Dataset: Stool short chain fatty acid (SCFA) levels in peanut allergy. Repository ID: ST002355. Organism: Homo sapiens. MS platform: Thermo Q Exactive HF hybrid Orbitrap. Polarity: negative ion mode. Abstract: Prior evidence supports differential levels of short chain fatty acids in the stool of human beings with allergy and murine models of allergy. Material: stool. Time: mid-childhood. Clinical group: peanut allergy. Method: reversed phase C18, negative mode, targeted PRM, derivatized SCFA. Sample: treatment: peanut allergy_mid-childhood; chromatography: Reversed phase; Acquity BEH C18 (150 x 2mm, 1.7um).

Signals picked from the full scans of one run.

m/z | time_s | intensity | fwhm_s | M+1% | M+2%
150.946 | 583 | 4.9e3 | 18 | - | -
437.276 | 583 | 2.0e4 | 12 | - | -
180.930 | 583 | 5.0e3 | 3 | - | -
183.913 | 583 | 4.2e3 | 7 | - | -
181.016 | 584 | 4.9e3 | 20 | - | -
355.894 | 584 | 3.8e3 | 3 | - | -
196.946 | 584 | 1.1e4 | 2 | - | -
235.990 | 584 | 9.0e3 | 11 | - | -
343.123 | 584 | 5.0e3 | 14 | - | -
207.984 | 584 | 3.9e3 | 11 | - | -
209.834 | 584 | 3.9e3 | 1 | - | -
215.010 | 584 | 1.8e4 | 6 | - | -
365.890 | 584 | 5.5e3 | 16 | - | -
320.871 | 585 | 4.8e3 | 14 | - | -
268.869 | 585 | 4.3e3 | 7 | - | -
327.860 | 585 | 3.9e3 | 2 | - | -
318.952 | 585 | 3.9e3 | 6 | - | -
222.088 | 585 | 2.3e4 | 7 | 17 | -
343.159 | 585 | 1.8e4 | 5 | 27 | -
325.907 | 585 | 5.1e3 | 24 | - | -
371.190 | 585 | 4.1e3 | 3 | - | -
336.082 | 585 | 3.9e3 | 4 | - | -
437.849 | 585 | 4.2e3 | 11 | - | -
165.894 | 585 | 4.2e3 | 4 | - | -
248.900 | 585 | 4.1e3 | 4 | - | -
171.831 | 586 | 4.5e3 | 2 | - | -
174.926 | 586 | 4.1e3 | 12 | - | -
379.922 | 586 | 3.9e3 | 2 | - | -
399.132 | 586 | 3.9e3 | 2 | - | -
306.035 | 586 | 2.4e4 | 3 | - | -
431.229 | 586 | 4.7e3 | 2 | - | -
157.872 | 587 | 5.7e3 | 5 | - | -
263.890 | 587 | 4.1e3 | 8 | - | -
156.894 | 587 | 4.0e3 | 5 | - | -
267.144 | 587 | 6.8e3 | 14 | - | -
298.153 | 587 | 5.4e3 | 4 | - | -
183.913 | 587 | 4.2e3 | 7 | - | -
181.086 | 587 | 4.1e3 | 10 | - | -
360.173 | 587 | 1.3e4 | 3 | - | -
228.960 | 587 | 4.2e3 | 2 | - | -
171.831 | 587 | 4.0e3 | 3 | - | -
196.947 | 587 | 1.2e4 | 7 | - | -
174.914 | 587 | 6.0e3 | 6 | - | -
154.932 | 588 | 4.6e3 | 5 | - | -
390.875 | 588 | 4.5e3 | 17 | - | -
162.982 | 588 | 4.5e3 | 10 | - | -
336.045 | 588 | 1.8e4 | 3 | - | -
257.082 | 588 | 4.9e3 | 2 | - | -
222.899 | 588 | 4.8e3 | 22 | - | -
236.878 | 588 | 4.3e3 | 2 | - | -
447.128 | 588 | 4.8e3 | 1 | - | -
254.906 | 589 | 5.1e3 | 8 | - | -
333.136 | 589 | 1.1e4 | 20 | - | -
287.913 | 589 | 3.9e3 | 4 | - | -
469.135 | 589 | 6.4e3 | 2 | - | -
309.870 | 589 | 5.2e3 | 16 | - | -
213.918 | 589 | 4.5e3 | 10 | - | -
323.169 | 589 | 4.5e3 | 7 | - | -
342.873 | 589 | 4.4e3 | 10 | - | -
355.142 | 590 | 1.4e4 | 3 | 26 | -
438.874 | 590 | 4.2e3 | 14 | - | -
323.901 | 590 | 4.0e3 | 23 | - | -
172.984 | 590 | 1.3e4 | 3 | - | -
188.933 | 590 | 5.1e3 | 64 | - | -
187.934 | 591 | 4.1e3 | 39 | - | -
254.176 | 591 | 6.5e3 | 3 | - | -
190.947 | 591 | 7.3e3 | 21 | - | -
390.168 | 591 | 7.0e3 | 3 | - | -
180.929 | 591 | 4.7e3 | 7 | - | -
417.926 | 591 | 4.6e3 | 16 | - | -
235.991 | 592 | 9.0e3 | 5 | - | -
395.151 | 592 | 6.7e3 | 7 | - | -
357.109 | 592 | 4.7e3 | 9 | - | -
159.102 | 592 | 4.3e3 | 37 | - | -
241.914 | 592 | 4.0e3 | 6 | - | -
157.872 | 593 | 7.3e3 | 3 | - | -
372.157 | 593 | 5.9e3 | 6 | - | -
237.898 | 593 | 4.2e3 | 17 | - | -
235.863 | 593 | 7.1e3 | 2 | - | -
322.893 | 593 | 4.0e3 | 9 | - | -
284.925 | 593 | 4.9e3 | 9 | - | -
315.834 | 593 | 4.5e3 | 11 | - | -
311.852 | 593 | 4.3e3 | 7 | - | -
316.094 | 593 | 1.3e4 | 3 | - | -
370.975 | 593 | 1.0e4 | 4 | - | -
234.762 | 593 | 6.1e3 | 6 | - | -
214.879 | 593 | 6.0e3 | 19 | - | -
359.872 | 593 | 5.8e3 | 75 | - | -
406.064 | 593 | 5.1e3 | 3 | - | -
184.895 | 593 | 4.7e3 | 27 | - | -
371.154 | 594 | 2.3e4 | 8 | - | -
482.999 | 594 | 1.4e4 | 3 | - | -
367.988 | 594 | 1.3e4 | 3 | - | -
369.986 | 594 | 9.5e3 | 3 | - | -
174.997 | 594 | 6.4e3 | 5 | - | -
368.066 | 594 | 5.5e3 | 3 | - | -
297.244 | 594 | 5.4e3 | 4 | - | -
197.060 | 594 | 4.8e3 | 3 | - | -
166.926 | 594 | 4.5e3 | 2 | - | -
369.861 | 594 | 4.4e3 | 3 | - | -
385.079 | 594 | 4.0e3 | 3 | - | -
372.014 | 594 | 1.0e4 | 3 | - | -
415.011 | 594 | 8.7e3 | 3 | - | -
232.764 | 594 | 8.0e3 | 6 | - | -
361.985 | 594 | 4.8e3 | 2 | - | -
187.888 | 594 | 4.3e3 | 6 | - | -
234.158 | 594 | 4.3e3 | 13 | - | -
388.025 | 594 | 1.5e4 | 3 | - | -
182.988 | 594 | 4.9e3 | 32 | - | -
363.870 | 594 | 4.8e3 | 12 | - | -
180.812 | 594 | 4.5e3 | 4 | - | -
162.982 | 594 | 4.2e3 | 11 | - | -
404.982 | 594 | 4.1e3 | 3 | - | -
334.881 | 595 | 4.7e3 | 13 | - | -
432.866 | 595 | 4.5e3 | 14 | - | -
297.062 | 595 | 6.3e3 | 12 | - | -
171.102 | 595 | 4.6e3 | 46 | - | -
235.862 | 595 | 9.0e3 | 5 | - | -
411.894 | 595 | 5.2e3 | 53 | - | -
325.081 | 595 | 4.9e3 | 11 | - | -
387.876 | 595 | 4.7e3 | 40 | - | -
183.027 | 595 | 4.5e3 | 13 | - | -
207.878 | 595 | 4.0e3 | 11 | - | -
288.953 | 596 | 5.4e3 | 52 | - | -
310.124 | 596 | 1.2e4 | 3 | - | -
466.874 | 596 | 4.8e3 | 3 | - | -
263.890 | 596 | 4.5e3 | 11 | - | -
378.111 | 596 | 1.4e4 | 3 | - | -
341.143 | 596 | 1.0e4 | 4 | - | -
327.114 | 596 | 4.3e3 | 2 | - | -
222.916 | 596 | 4.0e3 | 4 | - | -
195.924 | 596 | 3.9e3 | 5 | - | -
365.889 | 596 | 3.9e3 | 3 | - | -
264.118 | 597 | 1.6e4 | 3 | - | -
157.871 | 597 | 5.6e3 | 3 | - | -
300.152 | 597 | 9.9e3 | 24 | - | -
171.831 | 597 | 5.4e3 | 2 | - | -
254.906 | 597 | 5.2e3 | 11 | - | -
260.068 | 597 | 4.7e3 | 2 | - | -
181.016 | 597 | 4.5e3 | 17 | - | -
166.050 | 597 | 4.1e3 | 5 | - | -
185.043 | 598 | 4.1e3 | 8 | - | -
307.105 | 598 | 4.9e3 | 2 | - | -
166.926 | 598 | 4.1e3 | 2 | - | -
325.289 | 598 | 5.1e3 | 9 | - | -
375.093 | 598 | 4.8e3 | 3 | - | -
351.901 | 598 | 4.0e3 | 4 | - | -
261.099 | 598 | 7.9e3 | 3 | - | -
324.859 | 598 | 4.5e3 | 14 | - | -
235.991 | 599 | 8.8e3 | 5 | - | -
180.923 | 599 | 4.8e3 | 31 | - | -
171.831 | 599 | 4.7e3 | 4 | - | -
318.952 | 599 | 3.8e3 | 3 | - | -
244.948 | 599 | 3.8e3 | 4 | - | -
442.124 | 599 | 1.1e4 | 3 | - | -
356.199 | 599 | 5.8e3 | 14 | - | -
174.997 | 599 | 5.6e3 | 6 | - | -
397.116 | 599 | 4.8e3 | 3 | - | -
286.912 | 599 | 4.7e3 | 7 | - | -
438.874 | 599 | 4.7e3 | 47 | - | -
327.127 | 599 | 4.5e3 | 5 | - | -
374.136 | 599 | 9.6e3 | 3 | - | -
237.898 | 599 | 4.5e3 | 8 | - | -
328.131 | 600 | 1.3e4 | 3 | - | -
355.112 | 600 | 1.1e4 | 24 | - | -
331.080 | 600 | 9.2e3 | 2 | - | -
450.169 | 600 | 5.6e3 | 4 | - | -
157.872 | 600 | 5.4e3 | 4 | - | -
364.108 | 600 | 4.8e3 | 2 | - | -
183.913 | 600 | 4.7e3 | 9 | - | -
345.156 | 600 | 6.0e3 | 5 | - | -
366.144 | 600 | 1.8e4 | 41 | - | -
345.172 | 600 | 1.2e4 | 9 | - | -
337.179 | 600 | 6.8e3 | 5 | - | -
375.182 | 600 | 6.2e3 | 3 | - | -
488.082 | 600 | 5.8e3 | 25 | - | -
323.169 | 600 | 4.7e3 | 11 | - | -
192.945 | 600 | 4.4e3 | 9 | - | -
209.834 | 600 | 4.0e3 | 11 | - | -
329.176 | 600 | 1.5e4 | 3 | 23 | -
251.126 | 600 | 1.5e4 | 3 | - | -
235.861 | 600 | 8.5e3 | 4 | - | -
399.001 | 600 | 7.6e3 | 3 | - | -
382.131 | 600 | 5.6e3 | 20 | - | -
367.137 | 600 | 4.9e3 | 23 | - | -
175.968 | 600 | 3.9e3 | 6 | - | -
257.857 | 600 | 3.9e3 | 7 | - | -
355.195 | 601 | 2.7e4 | 15 | - | -
421.081 | 601 | 1.3e4 | 3 | - | -
170.833 | 601 | 5.5e3 | 7 | - | -
254.892 | 601 | 4.4e3 | 4 | - | -
274.886 | 601 | 4.2e3 | 6 | - | -
307.087 | 601 | 7.3e3 | 3 | - | -
325.081 | 601 | 5.3e3 | 6 | - | -
166.014 | 601 | 4.5e3 | 11 | - | -
215.010 | 601 | 2.1e4 | 12 | - | -
434.132 | 601 | 5.2e3 | 13 | - | -
433.837 | 601 | 5.2e3 | 6 | - | -
171.831 | 601 | 8.5e3 | 3 | - | -
353.093 | 601 | 8.0e3 | 3 | - | -
